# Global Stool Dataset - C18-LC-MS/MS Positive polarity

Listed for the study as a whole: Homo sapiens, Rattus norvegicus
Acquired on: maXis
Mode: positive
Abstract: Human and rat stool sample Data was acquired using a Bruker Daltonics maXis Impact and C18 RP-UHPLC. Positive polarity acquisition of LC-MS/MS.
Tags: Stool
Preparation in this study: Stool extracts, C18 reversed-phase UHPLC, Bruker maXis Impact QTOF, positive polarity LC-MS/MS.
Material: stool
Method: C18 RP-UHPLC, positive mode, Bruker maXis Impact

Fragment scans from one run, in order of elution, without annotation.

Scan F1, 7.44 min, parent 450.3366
147.1209; 30 | 161.1366; 30 | 176.0392; 25
215.1852; 39 | 288.0510; 33 | 321.2659; 53
339.2788; 100 | 414.3126; 99 | 415.3173; 27
419.1522; 26

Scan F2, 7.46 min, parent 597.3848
126.0951; 3 | 180.1092; 100 | 181.1107; 17
303.1793; 3 | 305.1956; 11 | 306.1982; 2

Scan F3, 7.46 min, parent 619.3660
148.0770; 13 | 180.1067; 8 | 202.0897; 61
203.0923; 6 | 313.1617; 5 | 315.1777; 100
316.1800; 17 | 327.1772; 27 | 328.1805; 6
619.3649; 14

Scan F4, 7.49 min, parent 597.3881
126.0954; 6 | 138.0954; 2 | 180.1104; 100
181.1110; 35 | 182.1125; 3 | 303.1792; 2
305.1965; 20 | 306.1982; 4

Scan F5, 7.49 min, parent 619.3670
148.0775; 16 | 180.1071; 12 | 202.0898; 69
203.0924; 8 | 313.1619; 4 | 315.1778; 100
316.1808; 21 | 327.1776; 28 | 328.1815; 7
619.3660; 16

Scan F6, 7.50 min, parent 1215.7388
155.0745; 5 | 202.0902; 6 | 315.1772; 43
316.1802; 6 | 327.1779; 20 | 328.1807; 4
617.3518; 4 | 619.3660; 100 | 620.3688; 35
621.3719; 8

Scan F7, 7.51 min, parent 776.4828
126.0951; 3 | 180.1072; 100 | 181.1107; 14
303.1793; 6 | 305.1948; 13 | 359.2078; 32
360.2098; 5 | 484.2952; 76 | 485.2969; 29
486.3021; 6

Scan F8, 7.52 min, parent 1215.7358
155.0739; 16 | 202.0878; 10 | 315.1765; 36
316.1815; 8 | 327.1772; 17 | 328.1771; 5
617.3491; 6 | 619.3661; 100 | 620.3686; 39
621.3719; 9

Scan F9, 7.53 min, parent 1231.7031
155.0744; 66 | 180.1064; 16 | 191.0954; 17
456.2309; 21 | 510.2437; 39 | 511.2418; 18
633.3102; 17 | 635.3294; 100 | 636.3335; 40
1231.7015; 58

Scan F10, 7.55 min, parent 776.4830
155.0737; 4 | 180.1069; 100 | 181.1091; 10
303.1794; 4 | 305.1953; 13 | 359.2068; 20
360.2101; 4 | 484.2965; 75 | 485.2993; 27
486.2965; 4

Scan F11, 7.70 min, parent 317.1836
133.0693; 31 | 134.0764; 23 | 151.0809; 9
161.0647; 7 | 162.0706; 20 | 175.1168; 8
179.0742; 100 | 180.0769; 10 | 219.1076; 11
317.1839; 33

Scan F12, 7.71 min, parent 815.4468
141.0612; 14 | 180.1065; 11 | 303.1700; 10
400.1870; 100 | 401.1913; 23 | 525.2728; 85
526.2781; 31 | 690.3591; 41 | 691.3650; 14
815.4448; 51

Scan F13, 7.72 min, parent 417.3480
109.1030; 74 | 121.1039; 63 | 135.1212; 92
147.1212; 86 | 159.1206; 59 | 161.1377; 56
201.1667; 61 | 215.1842; 100 | 357.2908; 90
415.2955; 70

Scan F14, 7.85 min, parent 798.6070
309.2664; 18 | 337.2624; 8 | 355.2732; 43
356.2764; 11 | 373.2851; 77 | 374.2878; 25
391.2961; 100 | 392.2996; 27 | 413.2782; 43
605.4153; 9

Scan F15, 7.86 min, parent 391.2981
145.1057; 66 | 149.1366; 22 | 199.1537; 23
201.1694; 19 | 213.1703; 18 | 215.1853; 22
309.2675; 100 | 310.2702; 19 | 337.2623; 21
355.2745; 46

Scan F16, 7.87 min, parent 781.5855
309.2672; 64 | 310.2706; 13 | 337.2626; 22
338.2655; 6 | 355.2744; 88 | 356.2777; 22
373.2855; 100 | 374.2882; 25 | 391.2961; 42
392.2994; 11

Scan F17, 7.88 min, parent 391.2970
145.1053; 93 | 149.1362; 32 | 199.1532; 33
201.1688; 24 | 213.1695; 26 | 215.1850; 25
309.2665; 100 | 310.2693; 23 | 337.2618; 26
355.2732; 51

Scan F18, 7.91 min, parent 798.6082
309.2680; 30 | 337.2632; 12 | 355.2737; 36
356.2723; 12 | 373.2838; 100 | 374.2875; 27
391.2941; 93 | 392.2968; 30 | 409.1874; 18
413.2771; 62

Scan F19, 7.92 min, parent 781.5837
155.0734; 10 | 309.2647; 53 | 310.2688; 21
337.2606; 21 | 355.2716; 69 | 356.2757; 18
373.2848; 100 | 374.2879; 24 | 391.2939; 53
392.2998; 11

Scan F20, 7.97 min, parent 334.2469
107.0523; 3 | 112.0827; 4 | 123.0471; 28
124.0506; 6 | 163.0801; 4 | 168.1455; 3
169.1502; 4 | 224.2094; 10 | 249.1507; 4
334.2475; 100

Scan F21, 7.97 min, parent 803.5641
411.2629; 100 | 412.2658; 50 | 413.2772; 84
414.2815; 22 | 415.2829; 5 | 429.2757; 2
431.2914; 2

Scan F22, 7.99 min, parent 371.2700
133.1052; 24 | 145.1055; 47 | 147.1201; 100
159.1197; 30 | 161.1364; 24 | 197.1362; 26
199.1537; 31 | 213.1678; 28 | 307.2498; 24
325.2611; 49

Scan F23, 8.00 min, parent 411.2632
149.1341; 1 | 155.0780; 2 | 159.1199; 1
213.1729; 1 | 229.2030; 1 | 355.2711; 2
377.1952; 1 | 395.3005; 1 | 409.2715; 1
411.2626; 100

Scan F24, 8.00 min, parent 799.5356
411.2638; 100 | 412.2667; 27 | 413.2763; 12
414.2806; 3

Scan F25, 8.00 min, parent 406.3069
145.1066; 16 | 147.1208; 48 | 199.1534; 17
307.2518; 20 | 325.2612; 100 | 326.2657; 32
335.2437; 17 | 353.2565; 38 | 371.2693; 44
372.2707; 15

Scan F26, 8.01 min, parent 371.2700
119.0896; 15 | 133.1040; 16 | 145.1043; 40
147.1206; 92 | 171.1194; 17 | 199.1538; 34
213.1684; 30 | 268.2700; 100 | 269.2730; 17
325.2612; 33

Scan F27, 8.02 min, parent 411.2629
119.0842; 3 | 133.1053; 3 | 135.1179; 3
145.1041; 4 | 149.1358; 2 | 159.1286; 2
161.1342; 2 | 355.2748; 2 | 395.3010; 3
411.2629; 100

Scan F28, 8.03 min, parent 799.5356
371.2667; 4 | 372.2721; 4 | 373.2831; 3
389.2781; 3 | 391.2945; 4 | 411.2632; 100
412.2661; 27 | 413.2776; 37 | 414.2820; 8

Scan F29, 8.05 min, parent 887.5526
155.0726; 23 | 180.1066; 95 | 303.1800; 33
305.1956; 60 | 430.2826; 100 | 431.2804; 27
437.2106; 26 | 470.2784; 73 | 595.3670; 91
596.3699; 25

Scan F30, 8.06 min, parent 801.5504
155.0740; 4 | 355.2740; 6 | 373.2848; 7
391.2960; 4 | 411.2627; 100 | 412.2654; 26
412.3181; 4 | 413.2775; 90 | 414.2788; 26
437.2066; 4
